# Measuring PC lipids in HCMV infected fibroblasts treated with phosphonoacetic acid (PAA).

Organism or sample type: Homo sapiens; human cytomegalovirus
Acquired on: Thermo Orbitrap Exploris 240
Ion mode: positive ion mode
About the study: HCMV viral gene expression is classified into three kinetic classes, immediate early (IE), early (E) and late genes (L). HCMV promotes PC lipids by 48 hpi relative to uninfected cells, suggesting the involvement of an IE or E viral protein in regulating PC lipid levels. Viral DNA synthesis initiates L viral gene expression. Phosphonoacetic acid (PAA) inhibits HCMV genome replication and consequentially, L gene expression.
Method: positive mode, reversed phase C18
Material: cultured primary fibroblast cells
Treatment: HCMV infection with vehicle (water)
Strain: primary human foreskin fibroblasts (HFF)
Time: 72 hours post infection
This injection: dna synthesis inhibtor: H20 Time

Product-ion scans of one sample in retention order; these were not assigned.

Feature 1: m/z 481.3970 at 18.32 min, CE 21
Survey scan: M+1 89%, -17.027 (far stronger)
strong (>30%): 88.1122 202.0898 363.7885
medium (5-30%): 55.0702 107.0464 127.9463 158.9639 381.7993 422.8420 438.9146

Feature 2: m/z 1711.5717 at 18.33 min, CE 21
strong (>30%): 173.9867 200.4931 244.8437 368.4613 385.5489 391.9240 500.0977 599.7529 801.4293

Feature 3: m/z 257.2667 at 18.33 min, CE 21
strong (>30%): 257.2668
weak (<5%): 102.0846 168.9415 195.0125 196.0056

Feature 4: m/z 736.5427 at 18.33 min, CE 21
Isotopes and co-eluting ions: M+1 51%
strong (>30%): 736.5430
medium (5-30%): 551.3281 607.3917 663.4518
weak (<5%): 96.9526 241.3004 338.0067 402.8634 498.8456 532.9263

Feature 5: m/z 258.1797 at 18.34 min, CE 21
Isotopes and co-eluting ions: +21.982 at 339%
strong (>30%): 258.1789
medium (5-30%): 196.0044
weak (<5%): 104.0756

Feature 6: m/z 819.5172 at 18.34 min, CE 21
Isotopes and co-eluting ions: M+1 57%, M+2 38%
strong (>30%): 107.8634 139.9157 156.1748 169.8055 279.8835 306.2090 329.1564 409.1772 546.1663 770.1586

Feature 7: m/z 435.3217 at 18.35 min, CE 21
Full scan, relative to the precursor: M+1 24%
strong (>30%): 435.3246
medium (5-30%): 52.9605 62.9764 78.9769 98.9846 131.8943 170.2113 186.2010 241.7831 271.1599 316.1491

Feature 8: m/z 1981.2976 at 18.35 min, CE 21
strong (>30%): 159.3616 170.9754 244.5042 291.2382 331.2819 579.1368 813.3029 962.6124 1155.1766 1626.6799 1791.5367

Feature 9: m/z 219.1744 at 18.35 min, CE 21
strong (>30%): 219.1743
weak (<5%): 56.7656 57.8307 60.7072 74.5777 76.9934 77.6451 96.2623 100.1538 100.7113

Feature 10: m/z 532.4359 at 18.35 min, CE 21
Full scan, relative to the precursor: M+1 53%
strong (>30%): 95.8875 102.0469 142.1226 292.9682 380.2754 409.3687
medium (5-30%): 67.9410 247.9613 429.0652

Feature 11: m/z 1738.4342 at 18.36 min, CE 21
strong (>30%): 151.7739 168.8551 186.3872 209.9912 216.3604 247.4622 313.2766 354.4694 392.8254 428.9530

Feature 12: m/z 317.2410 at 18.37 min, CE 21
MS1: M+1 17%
strong (>30%): 102.1277
medium (5-30%): 62.9733 67.0394 164.1755

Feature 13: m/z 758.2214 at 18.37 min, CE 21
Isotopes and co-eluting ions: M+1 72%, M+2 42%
strong (>30%): 758.2222
medium (5-30%): 149.0449 221.0849 239.0950 281.0514 299.0619 341.0185 355.0695 359.0291 415.0372 429.0877 503.1073
weak (<5%): 125.1654 180.9247 225.0430 695.9048

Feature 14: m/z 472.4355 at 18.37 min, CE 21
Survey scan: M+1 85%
strong (>30%): 66.4015 66.5894 73.4140 84.5271 102.1278 103.2905 104.3938 114.5332 119.2906 146.0629 337.5995
medium (5-30%): 54.0264 61.7695 81.3773 83.4029 84.7276 87.6226

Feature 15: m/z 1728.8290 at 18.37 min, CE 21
strong (>30%): 161.1689 179.8357 195.6417 206.5311 209.2247 233.0926 342.5093 348.7828 369.9992 426.7636 742.0216 841.5841 1163.6844

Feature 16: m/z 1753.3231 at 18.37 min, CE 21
strong (>30%): 219.4688 230.0217 341.2576 404.7484 423.7061 448.1457 489.0225 785.7851 979.8993 1080.9979 1231.0699 1378.1860

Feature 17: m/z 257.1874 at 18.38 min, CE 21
strong (>30%): 257.1876
weak (<5%): 72.0693 88.0759 100.0626 134.1227 155.0765 194.0097 195.0123 196.0050

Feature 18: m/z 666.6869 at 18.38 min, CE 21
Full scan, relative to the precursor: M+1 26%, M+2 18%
strong (>30%): 102.1277
medium (5-30%): 494.1871 509.4337 520.3234 565.5647 596.5753 610.3987 666.6866
weak (<5%): 72.0134 79.9177 171.0435 317.1131

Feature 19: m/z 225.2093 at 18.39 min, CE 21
strong (>30%): 100.1120 102.1276
medium (5-30%): 88.1119 207.1848

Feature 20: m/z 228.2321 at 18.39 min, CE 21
strong (>30%): 228.2322
medium (5-30%): 168.1747

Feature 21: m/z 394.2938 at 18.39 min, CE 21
strong (>30%): 71.0855 99.0026 115.0940 120.9167 149.0232 150.0264 160.1163 161.9295 169.0375 190.0084 209.1170 251.8289 302.0129

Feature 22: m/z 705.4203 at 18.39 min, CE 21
strong (>30%): 178.9345 212.0581 217.2230 223.9108 461.7058 559.5926

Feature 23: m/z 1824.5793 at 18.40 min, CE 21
strong (>30%): 331.6323 387.7110 725.6840 1183.5708

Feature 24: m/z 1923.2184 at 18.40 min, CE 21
strong (>30%): 186.5907 292.7553 391.7343 405.2936 416.3203 491.2672 565.5411 922.4549 991.1627 1554.5756 1876.5693 1901.9747

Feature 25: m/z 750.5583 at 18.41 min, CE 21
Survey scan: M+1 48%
strong (>30%): 88.1121 750.5584

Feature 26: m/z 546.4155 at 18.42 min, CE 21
strong (>30%): 69.9318 156.1384 186.8284 330.4077
medium (5-30%): 64.0748 84.9298 95.0302 200.8445 225.1550 372.7235 467.4048

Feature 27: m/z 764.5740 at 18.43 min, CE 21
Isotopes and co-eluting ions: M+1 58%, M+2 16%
strong (>30%): 102.1277 764.5739

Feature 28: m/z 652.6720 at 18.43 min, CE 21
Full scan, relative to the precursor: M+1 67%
strong (>30%): 88.1120 652.6726
medium (5-30%): 77.0372 78.1126 335.2960 408.8188 565.5700 597.8778

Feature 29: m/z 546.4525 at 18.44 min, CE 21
strong (>30%): 93.0134 156.1385 392.1591
medium (5-30%): 174.1590 259.2884 287.1391 291.2909 332.9311

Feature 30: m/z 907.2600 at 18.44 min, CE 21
strong (>30%): 907.2572
medium (5-30%): 103.9694 162.1315 259.2621 351.3109 359.0290 476.9037
